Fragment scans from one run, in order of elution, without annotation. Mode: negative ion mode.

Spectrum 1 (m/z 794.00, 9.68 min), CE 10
312.25,45 313.96,30 322.09,34 326.93,26 351.90,34 366.05,45 395.96,36 409.98,30 423.14,28 428.03,28 448.80,51 449.93,26 457.85,51 469.12,45 471.99,38 474.94,26 475.90,30 484.85,40 530.01,43 549.95,58 561.84,28 585.95,40 605.92,30 609.84,49 621.35,57 629.89,38 649.80,83 653.90,47 709.75,38 713.94,45 733.94,62 734.33,100 753.84,81 773.90,81 775.88,32 793.76,66

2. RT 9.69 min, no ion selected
302.00,46 316.00,39 324.13,27 341.79,100 358.75,95 373.00,29 380.75,24 392.60,15 398.80,10 406.86,29 411.71,7 447.20,10 463.18,24 565.00,32 637.00,73 692.82,24 795.50,5 846.50,5 910.08,49

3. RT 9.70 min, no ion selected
301.71,8 314.76,18 322.46,24 338.09,100 343.67,37 358.42,71 378.71,16 385.00,100 397.78,29 408.00,45 436.12,16 512.40,16 540.15,13 556.71,8 636.00,55 664.20,11 692.00,11 706.00,11 824.80,11

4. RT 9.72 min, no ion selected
301.12,15 304.71,8 314.80,10 323.25,20 338.42,90 358.50,20 380.60,15 387.50,5 402.00,20 419.06,30 426.60,18 446.43,25 462.53,100 485.21,45 555.00,38 591.00,45 685.88,45 707.29,32 720.50,15 794.50,10 971.00,22

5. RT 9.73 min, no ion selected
301.18,13 323.15,5 338.14,12 342.07,22 359.25,100 379.20,8 388.00,18 399.07,11 407.50,17 445.40,13 456.57,18 486.60,13 494.00,13 546.69,15 580.09,23 606.20,4 635.00,9 662.40,13 721.71,3 825.00,17

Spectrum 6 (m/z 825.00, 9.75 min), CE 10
326.99,38 345.02,40 362.95,70 405.24,38 424.93,50 426.96,85 448.94,30 451.01,50 454.94,45 463.85,30 464.89,65 480.95,38 482.90,30 494.89,80 500.87,30 504.88,40 511.35,30 517.03,30 520.91,32 529.80,55 560.85,35 574.88,32 578.90,45 580.90,55 588.92,40 596.84,45 598.86,35 600.88,43 636.90,40 640.86,67 644.90,70 660.88,35 685.08,65 704.86,67 724.86,35 824.85,100

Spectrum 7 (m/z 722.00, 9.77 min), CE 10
304.92,13 312.22,82 328.00,28 346.90,12 360.93,22 364.03,14 364.96,12 367.95,11 377.87,12 384.92,26 385.89,11 430.00,11 437.99,16 441.92,11 453.85,12 459.87,19 483.94,19 492.82,13 497.89,14 508.82,11 515.92,16 518.00,21 536.03,22 550.03,12 553.89,14 555.89,18 561.95,15 577.89,20 597.90,14 601.92,18 615.88,15 617.94,14 661.88,31 681.83,16 701.90,43 721.87,100

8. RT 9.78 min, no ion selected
301.42,24 314.75,8 322.69,11 343.00,48 358.88,25 362.92,16 366.60,5 386.00,3 402.85,4 420.00,29 442.29,7 492.85,20 519.25,12 540.60,6 554.50,3 580.20,100 607.00,6 653.00,3 708.24,6 791.80,3 928.60,5

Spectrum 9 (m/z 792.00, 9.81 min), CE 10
136.89,43 253.26,19 314.93,58 340.85,36 354.10,31 365.99,19 373.92,25 430.95,19 432.00,18 463.89,26 464.83,27 467.92,18 477.96,19 491.91,29 511.95,20 517.94,22 545.90,24 547.96,31 565.00,21 567.89,39 587.94,32 591.99,18 603.97,27 607.90,30 611.95,18 631.83,20 643.93,25 651.95,41 707.97,18 711.84,26 731.86,49 751.88,35 772.05,19 773.82,37 791.87,100 792.35,30

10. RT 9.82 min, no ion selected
315.00,100 339.75,24 342.80,61 354.50,9 359.06,33 362.75,48 382.18,91 391.14,36 403.56,64 408.75,24 420.54,39 427.53,79 438.50,21 450.00,64 469.40,36 477.50,12 500.60,18 518.75,24 523.36,15 532.00,24 567.00,24 580.15,30 597.80,58 665.29,27 685.00,36 794.00,12 826.14,58 910.32,33

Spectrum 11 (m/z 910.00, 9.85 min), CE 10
143.02,21 153.01,23 170.96,28 171.23,43 173.02,49 191.04,20 194.12,40 312.31,100 312.96,20 319.98,30 331.10,33 346.90,25 411.92,25 436.40,22 454.07,41 507.94,27 532.86,32 535.95,22 546.85,26 557.87,27 563.83,20 566.04,23 581.73,23 621.99,44 627.94,25 645.91,44 661.95,26 669.83,20 703.95,25 729.87,46 745.84,31 761.90,22 785.86,21 869.89,28 909.75,54 910.31,26

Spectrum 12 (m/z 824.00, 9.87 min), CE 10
255.33,27 366.10,27 374.04,30 396.99,30 402.97,42 425.89,55 435.91,27 467.89,45 471.87,27 472.88,30 477.92,61 493.83,55 494.99,79 505.96,27 507.90,33 511.97,33 515.76,30 527.04,73 533.93,45 558.07,30 577.89,48 579.94,58 583.88,48 597.94,64 599.89,39 603.91,30 611.00,36 629.97,73 639.91,27 663.89,45 683.82,67 697.85,55 743.71,30 763.91,52 785.89,30 824.21,100

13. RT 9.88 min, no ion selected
322.88,13 339.26,47 358.50,44 379.67,58 387.40,13 397.25,53 404.00,18 410.00,13 489.00,53 532.00,40 543.57,22 580.20,100 597.36,11 801.60,13 910.05,58 928.36,11

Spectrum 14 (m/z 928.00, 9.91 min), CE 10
165.09,33 168.99,84 171.02,63 209.05,33 212.96,25 301.08,21 312.31,100 321.05,30 339.13,25 392.04,25 420.10,16 440.10,21 442.91,18 443.71,28 462.94,28 486.05,16 488.19,18 521.92,28 550.90,32 564.91,19 570.85,35 574.00,30 594.00,32 599.92,19 634.03,30 661.93,40 675.91,28 678.04,18 683.79,19 701.82,58 704.13,35 710.00,35 745.80,21 783.83,74 908.02,26 927.96,91

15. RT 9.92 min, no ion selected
321.29,7 337.00,17 358.94,8 370.43,7 384.00,11 403.25,11 419.50,4 443.60,5 473.00,13 530.00,6 580.28,100 642.75,5 709.15,3 910.89,5

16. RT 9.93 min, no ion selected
302.60,9 319.15,7 322.78,8 330.60,4 337.07,24 346.00,6 358.95,53 378.00,13 398.46,14 419.00,13 422.76,27 447.57,7 494.64,18 556.85,17 580.15,100 596.00,6 611.25,6 638.36,4 661.00,18 720.25,8

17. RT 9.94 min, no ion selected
319.31,3 322.00,8 338.96,35 343.09,25 358.85,23 397.78,5 420.57,12 431.25,13 445.00,6 453.40,4 486.35,15 566.57,6 580.35,100 598.86,8 659.75,7 709.15,3 720.40,4 824.36,3

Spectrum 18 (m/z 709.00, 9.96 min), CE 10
320.96,29 323.06,18 328.99,15 333.05,13 353.12,13 364.95,15 374.90,20 393.02,21 410.98,18 420.94,24 424.95,59 427.05,18 430.97,13 444.90,13 452.91,17 454.96,24 462.96,25 464.89,17 484.89,28 490.84,16 502.80,22 504.82,14 506.99,24 514.88,13 522.85,13 524.91,32 540.85,23 544.91,35 584.94,38 588.85,24 628.96,44 648.85,35 668.93,30 688.85,54 708.86,100 709.26,15

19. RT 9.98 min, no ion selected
314.00,15 315.79,27 323.38,44 338.75,10 354.50,7 358.62,15 362.88,7 367.35,12 378.50,5 398.50,5 448.71,4 471.67,17 483.60,7 495.00,11 532.80,5 545.00,7 568.82,12 580.15,100 618.50,5 637.88,7 660.76,9 694.00,15 722.00,5

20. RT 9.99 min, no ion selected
301.29,22 314.36,12 320.92,22 324.60,30 338.27,75 342.30,50 353.00,25 358.81,90 362.60,15 398.60,35 409.50,5 450.00,32 466.00,20 470.57,25 476.00,30 497.25,20 517.42,22 580.18,100 606.88,15 637.83,55 664.00,15 677.18,25 731.20,10 933.00,10

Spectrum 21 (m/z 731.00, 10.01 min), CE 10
346.93,17 380.95,15 384.97,22 412.92,14 416.90,17 418.95,13 435.04,16 440.97,18 446.97,20 460.95,17 466.93,19 468.89,16 482.90,13 486.95,21 504.96,22 506.87,15 524.89,20 526.91,26 530.91,15 536.92,19 544.87,17 546.88,33 550.98,17 567.04,36 570.88,19 586.87,26 590.90,29 606.95,15 608.95,13 610.89,28 630.89,28 650.86,38 670.93,44 690.85,46 710.87,65 730.84,100

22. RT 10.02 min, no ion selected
301.67,19 326.00,5 334.82,13 339.30,15 342.45,7 358.70,31 378.15,100 385.71,16 401.00,15 404.75,11 422.50,4 427.43,12 443.85,13 475.25,19 492.29,4 622.00,11 641.71,4 694.29,12 720.71,4 738.00,5 746.75,11 824.15,7

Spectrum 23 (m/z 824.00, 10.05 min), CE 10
173.06,26 255.17,28 305.19,51 309.00,26 346.02,41 375.92,31 381.05,69 404.99,44 436.05,41 439.96,36 460.04,67 466.99,49 471.84,33 508.02,31 510.95,49 513.89,46 521.91,46 529.92,28 539.85,54 551.89,46 553.89,51 577.98,36 595.95,31 599.95,85 603.82,41 624.00,31 638.05,54 639.81,41 659.87,28 683.86,51 703.94,56 723.81,100 753.86,38 803.88,56 823.86,67 824.10,41

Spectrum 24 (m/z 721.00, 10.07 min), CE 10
283.26,59 316.98,22 318.95,15 340.98,17 343.12,24 352.96,24 359.00,16 364.96,25 384.95,21 400.96,38 406.91,32 408.97,20 418.94,14 432.93,17 436.89,14 443.05,19 444.97,14 458.98,17 468.93,14 470.94,26 492.95,15 494.89,19 496.89,25 513.02,15 516.91,25 533.05,17 536.86,47 558.90,14 571.92,15 600.89,32 620.86,39 636.85,15 660.84,22 680.86,27 700.91,46 720.85,100

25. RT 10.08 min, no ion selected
301.11,65 314.95,28 320.00,17 339.18,9 342.00,17 358.81,100 378.00,9 387.25,17 406.43,22 420.43,22 444.60,13 457.36,11 466.60,65 478.00,20 491.36,30 506.91,17 539.00,13 661.00,20 708.88,43 717.29,7 730.25,17 911.00,20 928.18,22

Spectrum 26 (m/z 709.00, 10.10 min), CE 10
197.11,13 337.04,13 338.99,13 375.01,15 388.95,17 390.93,25 394.90,25 401.00,15 402.94,16 405.00,17 406.99,14 416.90,17 418.92,19 420.91,16 438.92,19 441.10,13 444.91,27 456.91,16 464.98,33 480.92,17 482.89,19 500.86,20 504.87,18 524.85,31 540.84,15 542.90,18 544.93,21 548.90,14 564.88,38 576.78,14 588.92,32 602.99,13 648.92,17 668.92,38 688.92,43 708.86,100

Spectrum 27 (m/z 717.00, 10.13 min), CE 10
312.32,53 344.95,16 363.06,20 378.97,14 396.95,22 402.99,25 412.92,16 414.90,20 416.94,15 420.96,14 424.96,19 432.93,16 438.94,15 446.91,16 452.89,32 454.92,14 456.91,20 464.93,17 469.03,20 472.89,21 492.91,30 512.89,18 516.91,17 520.93,17 532.95,20 536.91,25 552.92,27 576.99,27 596.88,28 616.82,34 636.85,26 656.84,21 676.89,26 696.86,37 716.88,100 717.29,16

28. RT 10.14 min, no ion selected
314.83,15 319.00,15 340.88,88 358.35,69 364.00,27 377.29,5 388.60,41 405.60,12 419.77,37 438.80,7 472.00,20 570.00,10 597.40,12 709.17,100 824.36,17 910.57,19

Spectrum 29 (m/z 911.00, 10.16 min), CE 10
316.96,27 354.97,24 359.00,38 374.97,30 381.00,29 405.05,26 410.95,30 414.95,23 418.95,32 421.01,24 424.98,24 429.00,26 442.90,32 471.05,58 488.05,29 490.89,46 540.91,43 590.89,32 608.80,32 626.98,44 632.95,32 642.99,29 646.86,40 666.85,29 686.86,51 704.84,26 706.87,72 710.99,33 724.80,29 726.89,40 750.85,50 766.81,57 810.81,30 890.83,37 910.90,100 911.35,71

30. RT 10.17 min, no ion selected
300.22,45 338.96,100 359.23,33 379.21,28 385.81,40 399.08,25 403.75,18 468.60,18 485.57,15 504.00,28 531.83,13 540.25,46 554.00,30 600.20,6 709.23,27 910.88,9

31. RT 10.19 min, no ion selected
301.85,8 320.29,15 324.00,20 340.60,30 359.11,100 377.25,25 388.33,66 398.89,11 403.00,21 412.71,5 417.71,5 422.80,13 470.50,10 505.29,5 543.50,13 637.00,13 709.25,33

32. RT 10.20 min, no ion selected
323.83,13 339.00,15 359.06,78 379.10,29 387.14,15 408.31,18 427.00,35 446.47,14 463.40,27 466.00,10 532.18,13 540.50,5 635.00,8 700.00,10 709.12,100 910.20,10 929.60,8

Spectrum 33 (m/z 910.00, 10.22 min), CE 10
153.05,22 171.01,100 191.25,44 195.00,15 305.24,15 306.24,16 308.97,33 312.34,55 351.94,25 388.04,22 389.00,16 409.04,31 417.17,11 437.94,25 460.97,11 475.92,13 487.88,13 499.86,18 501.95,15 531.76,22 532.08,29 553.97,44 560.97,15 625.88,25 638.95,22 661.89,27 721.82,27 723.88,18 725.92,25 729.85,71 771.83,13 829.84,25 864.09,15 889.87,18 909.81,38 910.34,95

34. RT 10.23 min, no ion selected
300.76,8 322.50,5 339.45,57 353.64,6 359.71,45 401.56,25 406.60,14 414.75,10 429.40,35 441.33,17 449.00,11 461.50,5 511.75,10 516.60,7 540.00,18 558.00,10 564.00,18 570.29,4 612.60,14 645.25,10 692.25,12 709.16,100 858.29,7 876.25,12 955.25,18

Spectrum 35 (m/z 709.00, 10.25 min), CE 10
255.28,39 305.02,29 306.95,22 331.00,27 349.03,22 359.05,18 360.95,47 362.94,25 370.95,24 379.02,31 388.95,44 400.98,18 424.97,29 444.95,26 454.91,23 457.05,21 460.99,29 462.86,26 468.91,30 470.91,20 472.93,28 486.94,19 504.89,35 520.97,42 524.88,22 528.87,37 544.95,40 549.00,20 564.92,20 588.91,32 608.89,30 628.84,34 648.95,36 668.89,61 688.84,59 708.88,100

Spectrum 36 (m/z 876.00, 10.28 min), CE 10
301.03,41 319.05,34 330.96,30 353.01,32 400.02,45 406.15,23 407.14,23 414.95,22 454.94,32 455.80,26 459.99,22 465.99,37 482.02,26 498.98,28 516.00,22 518.01,22 532.03,23 550.05,27 557.95,33 573.85,37 575.89,26 580.94,31 607.99,63 611.89,46 625.97,43 631.85,32 647.78,23 651.86,32 667.92,27 671.95,38 735.84,28 751.84,38 755.89,39 775.84,53 855.80,51 875.82,100

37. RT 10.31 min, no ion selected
321.36,12 335.12,3 340.88,33 358.71,7 398.76,4 404.62,8 410.42,5 418.50,6 444.00,7 455.50,4 499.00,5 536.25,4 578.00,3 645.08,14 709.34,100 790.25,4 858.74,9

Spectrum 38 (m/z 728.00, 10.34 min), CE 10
305.03,26 306.05,14 312.17,25 394.93,15 410.93,51 413.94,18 423.89,15 426.94,14 430.95,17 444.00,15 473.96,16 479.95,20 481.89,15 483.92,21 489.95,15 493.91,21 496.02,16 497.91,14 503.92,23 505.95,15 521.92,22 523.89,35 539.85,23 541.86,14 561.91,17 568.04,18 583.91,18 587.87,14 627.87,19 643.96,17 647.87,28 667.86,36 687.98,47 707.85,29 709.95,16 727.89,100

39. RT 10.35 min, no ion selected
320.55,26 334.36,12 339.00,77 358.80,37 362.64,12 367.00,84 380.00,56 397.36,12 405.00,37 428.50,42 440.60,28 471.75,35 493.88,42 515.25,100 532.71,7 539.04,42 564.25,35 593.60,14 645.17,21 691.00,74 709.24,33 722.17,30 763.00,23 774.00,9 825.36,12 858.00,60

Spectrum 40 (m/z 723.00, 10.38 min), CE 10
314.94,23 344.98,21 349.02,40 374.95,24 381.12,34 394.98,26 418.98,32 434.90,21 438.89,24 448.95,21 450.92,32 454.88,36 456.96,21 458.89,32 468.89,24 472.98,50 474.92,29 479.02,29 492.92,31 498.96,45 502.91,21 510.89,28 514.96,34 518.95,45 522.96,32 538.95,40 558.90,48 577.08,26 598.87,32 602.84,42 642.90,49 662.86,42 682.85,65 702.84,42 722.86,100 723.24,27

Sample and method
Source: Mus musculus
Instrument: ABI Sciex 5500 QTrap
Run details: method: precursor scan 255, negative mode, C18; time: embryonic day 18.5; material: embryonic eye lens; genotype: wild type; chromatography: Reversed phase; Thermo Accucore C18 (100 x 4.6mm, 2um); sample source: Eye lens tissue
Project: Deficiency in glutathione peroxidase 4 (GPX4) results in abnormal lens development and newborn cataract
